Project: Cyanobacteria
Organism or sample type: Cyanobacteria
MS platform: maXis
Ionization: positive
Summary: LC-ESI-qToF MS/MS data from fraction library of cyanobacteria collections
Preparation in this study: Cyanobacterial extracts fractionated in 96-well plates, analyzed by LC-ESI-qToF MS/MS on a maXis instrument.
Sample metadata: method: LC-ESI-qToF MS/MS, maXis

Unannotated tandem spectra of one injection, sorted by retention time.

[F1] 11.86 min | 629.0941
[122.115:8] [273.193:7] [288.103:7] [305.867:7] [389.770:6] [441.730:7] [525.846:6] [562.512:11] [562.558:7] [564.528:16] [597.391:7] [609.423:10] [609.732:6] [610.082:7] [626.382:15] [626.554:8] [627.125:9] [629.096:100].

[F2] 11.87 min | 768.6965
[147.117:6] [158.963:11] [226.951:14] [235.195:6] [311.257:12] [330.291:8] [337.273:19] [422.873:6] [430.915:6] [498.898:9] [573.499:13] [574.481:6] [618.898:6] [750.365:6] [765.563:7] [766.611:8] [766.670:7] [768.697:100].

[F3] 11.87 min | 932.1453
[337.273:11] [389.275:10] [494.577:15] [495.318:12] [508.579:10] [577.479:10] [627.468:11] [639.164:12] [649.287:11] [760.156:11] [775.532:12] [776.536:14] [801.549:100] [801.627:11] [802.545:14] [929.638:13] [930.640:20] [932.151:82].

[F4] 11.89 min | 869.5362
[281.058:3] [299.072:3] [325.204:3] [337.273:3] [521.307:19] [522.308:7] [801.549:100] [802.550:44] [803.551:15] [804.557:3] [823.527:4] [824.523:4] [869.530:3].

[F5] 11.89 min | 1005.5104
[226.953:7] [245.116:6] [460.941:7] [494.561:6] [495.571:8] [503.490:8] [521.313:20] [530.534:8] [561.308:15] [775.529:13] [801.549:100] [802.555:41] [803.554:15] [823.535:10] [869.525:19] [959.496:17] [960.498:12] [961.512:11].

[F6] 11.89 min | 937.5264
[199.138:4] [327.155:4] [411.288:4] [494.480:4] [499.319:4] [521.309:23] [522.322:9] [801.548:100] [802.087:4] [802.550:61] [803.550:30] [803.655:4] [932.636:5] [933.139:4] [933.651:6] [933.711:5] [934.711:4] [935.728:4].

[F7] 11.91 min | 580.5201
[117.070:4] [148.123:3] [159.129:3] [177.128:3] [202.169:3] [254.286:5] [255.212:3] [280.251:4] [282.313:6] [330.293:15] [332.311:8] [510.555:4] [577.028:3] [577.457:4] [577.497:5] [578.328:4] [578.506:49] [580.519:100].

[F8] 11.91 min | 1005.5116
[158.965:15] [263.061:9] [495.565:11] [496.589:10] [502.503:16] [521.306:31] [561.299:22] [562.305:21] [801.544:100] [802.557:47] [803.553:20] [823.527:11] [869.549:10] [870.539:11] [959.507:31] [960.510:27] [961.545:14] [962.495:10].

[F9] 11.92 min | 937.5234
[226.952:5] [248.108:4] [273.097:4] [278.143:4] [294.950:3] [337.289:4] [471.267:3] [508.466:4] [521.308:12] [522.295:4] [580.538:3] [680.399:4] [775.527:5] [801.549:100] [802.555:36] [803.552:22] [933.658:6] [935.845:3].

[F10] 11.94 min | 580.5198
[135.116:4] [159.121:4] [201.169:3] [215.177:4] [227.182:5] [254.289:7] [254.319:4] [282.323:6] [308.227:7] [308.270:5] [309.244:4] [311.293:4] [321.275:3] [325.301:4] [330.291:9] [548.578:4] [578.504:33] [580.521:100].

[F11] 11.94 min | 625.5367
[153.974:6] [206.142:6] [228.820:7] [248.164:8] [285.857:6] [302.210:6] [340.359:12] [408.271:6] [467.312:6] [506.332:7] [542.072:5] [554.875:6] [581.426:6] [583.469:6] [605.543:9] [623.425:6] [623.510:8] [625.538:100].

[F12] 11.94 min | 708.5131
[157.107:7] [286.177:8] [439.205:21] [440.206:10] [495.264:100] [496.266:27] [498.285:11] [551.333:29] [552.331:19] [607.393:10] [609.467:7] [611.242:8] [663.452:51] [664.452:41] [705.435:8] [706.442:8] [706.551:13] [708.513:44].

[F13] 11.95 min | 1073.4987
[184.893:11] [226.955:16] [307.265:11] [325.226:11] [337.266:10] [414.208:10] [521.306:16] [565.238:10] [632.433:10] [776.537:15] [801.548:100] [802.560:29] [803.556:31] [823.531:13] [891.515:14] [892.521:10] [1028.507:14] [1069.454:11].

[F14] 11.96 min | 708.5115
[383.145:7] [439.202:30] [495.263:100] [496.268:34] [551.329:44] [552.328:20] [553.333:11] [607.390:16] [608.393:10] [663.451:60] [663.524:7] [664.457:35] [665.454:7] [706.434:6] [706.454:7] [706.481:10] [706.920:8] [708.510:76].

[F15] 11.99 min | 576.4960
[157.113:12] [161.131:15] [201.159:12] [254.277:12] [271.238:12] [282.307:15] [300.136:15] [301.268:13] [315.241:13] [332.301:13] [532.575:15] [540.435:12] [573.437:13] [573.486:16] [573.589:12] [574.403:15] [574.581:13] [576.494:100].

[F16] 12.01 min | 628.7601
[157.132:29] [245.198:26] [248.202:26] [325.273:33] [467.416:33] [491.490:30] [553.983:31] [564.649:49] [574.984:29] [585.027:27] [592.140:29] [609.535:28] [621.561:43] [624.540:28] [625.659:85] [626.074:29] [626.659:100] [627.225:60].

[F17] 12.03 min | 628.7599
[306.268:45] [460.736:35] [562.601:33] [564.642:52] [609.529:51] [610.884:32] [613.518:36] [623.552:33] [625.657:64] [626.659:100] [627.220:82].

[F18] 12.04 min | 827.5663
[160.153:18] [161.137:24] [164.175:32] [166.160:18] [226.990:17] [466.891:24] [495.389:23] [519.394:41] [520.380:16] [547.429:25] [550.438:17] [685.562:18] [687.573:19] [763.687:100] [764.682:24] [823.683:27] [823.860:21] [825.907:26].

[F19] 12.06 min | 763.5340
[137.141:3] [149.135:2] [185.043:3] [291.239:2] [311.263:4] [320.159:2] [481.274:5] [495.293:25] [496.302:4] [509.309:15] [510.311:5] [511.310:3] [663.451:3] [664.455:2] [687.443:5] [760.569:3] [760.875:5] [763.533:100].

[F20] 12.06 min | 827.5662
[146.117:11] [164.121:11] [165.140:10] [264.172:12] [385.189:11] [495.288:17] [509.312:21] [549.296:15] [578.473:11] [621.419:13] [689.431:12] [692.826:10] [757.478:13] [763.534:65] [764.534:39] [765.526:13] [826.045:10] [827.566:100].

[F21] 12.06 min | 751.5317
[109.102:9] [185.042:15] [311.256:10] [494.569:10] [495.286:11] [495.323:9] [496.295:16] [522.283:9] [685.439:25] [686.440:43] [709.381:45] [710.383:25] [711.387:34] [712.396:11] [748.839:9] [749.514:53] [749.597:9] [751.530:100].

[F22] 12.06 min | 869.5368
[202.160:9] [226.950:9] [332.280:10] [498.907:13] [521.306:11] [522.303:10] [523.297:12] [524.331:9] [549.305:13] [801.550:100] [802.546:48] [803.529:47] [804.529:21] [805.540:9] [866.741:10] [867.569:12] [867.643:12] [867.753:16].

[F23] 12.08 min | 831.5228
[123.119:10] [173.111:12] [185.067:8] [226.994:7] [255.143:8] [495.393:24] [666.968:8] [686.572:9] [698.678:8] [763.680:100] [763.783:13] [764.680:44] [765.689:18] [785.697:8] [827.735:16] [828.398:8] [828.723:12] [829.706:12].

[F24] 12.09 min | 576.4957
[161.165:58] [175.982:51] [187.187:42] [243.192:51] [292.356:40] [294.996:46] [304.358:46] [308.335:48] [312.325:46] [330.353:100] [331.369:43] [390.108:44] [510.564:42] [533.120:44] [561.598:98] [573.522:49] [573.610:46] [576.496:62].

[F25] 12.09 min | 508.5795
[112.098:47] [177.143:38] [216.965:40] [226.995:100] [228.274:52] [256.313:35] [257.322:39] [284.352:40] [297.250:42] [381.888:45] [386.942:47] [441.455:48] [444.123:32] [494.585:32] [505.512:38] [506.461:39] [506.519:33] [506.664:92].

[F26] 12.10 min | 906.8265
[226.999:42] [245.161:10] [249.208:10] [269.014:12] [320.189:10] [362.993:10] [431.004:13] [473.344:14] [473.422:12] [566.993:11] [639.583:13] [703.007:21] [770.986:15] [775.684:100] [775.755:10] [776.679:16] [903.296:16] [903.809:13].

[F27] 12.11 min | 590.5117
[146.143:17] [205.230:15] [234.230:18] [250.922:17] [263.282:28] [266.330:18] [311.316:28] [312.321:19] [337.338:28] [415.435:21] [496.516:17] [520.374:16] [555.952:20] [573.594:30] [587.514:16] [588.245:19] [588.536:40] [588.607:100].

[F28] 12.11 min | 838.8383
[91.001:7] [178.197:8] [226.993:33] [294.993:20] [296.002:8] [299.150:7] [362.995:30] [431.006:8] [499.016:8] [568.016:8] [702.999:14] [771.008:9] [775.680:100] [776.690:27] [797.674:9] [834.751:7] [835.736:7] [836.248:10].

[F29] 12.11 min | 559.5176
[111.099:38] [123.114:35] [158.999:46] [170.195:33] [204.951:42] [226.997:62] [310.367:33] [319.331:37] [354.964:35] [424.088:36] [445.474:33] [544.611:33] [555.584:42] [556.222:33] [556.627:100] [557.554:38] [557.636:61] [559.525:96].

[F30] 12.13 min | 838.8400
[122.099:9] [175.124:10] [226.951:57] [294.934:9] [362.928:19] [430.912:12] [473.329:9] [495.292:32] [521.320:14] [564.776:9] [566.892:20] [622.311:8] [634.867:19] [702.862:12] [775.527:100] [776.536:23] [836.066:12] [836.575:11].
